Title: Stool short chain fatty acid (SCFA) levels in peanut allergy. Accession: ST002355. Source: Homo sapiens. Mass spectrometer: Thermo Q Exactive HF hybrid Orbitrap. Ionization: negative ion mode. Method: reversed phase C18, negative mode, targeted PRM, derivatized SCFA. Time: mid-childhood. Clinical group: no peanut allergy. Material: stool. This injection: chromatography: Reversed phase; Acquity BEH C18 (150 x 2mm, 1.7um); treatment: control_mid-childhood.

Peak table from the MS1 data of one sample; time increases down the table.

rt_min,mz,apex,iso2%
10.59,250.1193,4.1e4,-
10.59,270.0882,3.8e4,-
10.60,351.1234,3.8e4,-
10.60,227.1283,4.7e4,-
10.61,283.1007,9.1e5,-
10.61,351.0880,8.7e4,-
10.61,285.0965,4.3e4,-
10.62,243.1597,3.9e4,-
10.64,284.1038,7.0e5,-
10.64,359.1497,1.1e5,-
10.64,314.1471,9.5e4,-
10.64,311.1321,8.8e4,-
10.65,347.0993,1.2e5,-
10.65,262.1194,6.9e4,-
10.65,320.0804,6.5e4,33
10.66,309.1705,1.4e5,-
10.66,265.1806,3.3e4,-
10.69,206.9720,8.0e4,-
10.71,208.0720,4.1e4,-
10.71,211.0969,7.6e4,-
10.73,422.1832,5.4e4,-
10.73,313.1153,3.4e4,-
10.74,250.1193,3.0e5,-
10.78,216.9651,1.2e5,31
10.78,199.0756,8.6e4,-
10.79,357.1739,1.2e5,-
10.84,272.0442,6.5e4,-
10.84,236.0672,2.7e5,-
10.84,299.0628,3.9e4,-
10.84,299.1595,3.5e4,-
10.85,193.0861,5.3e4,-
10.85,285.2069,3.4e4,-
10.86,187.1330,4.3e4,-
10.91,345.1704,1.9e5,-
10.91,413.1579,6.9e4,-
10.91,391.1761,1.1e5,-
10.92,243.1597,2.5e5,-
10.92,265.1419,5.0e4,-
10.92,297.2454,3.4e4,-
10.93,447.1341,6.7e4,-
10.93,297.2414,3.1e4,-
10.96,206.0564,6.9e5,-
10.96,269.0526,7.9e4,-
10.96,242.0333,3.1e4,-
10.97,178.0611,6.7e4,-
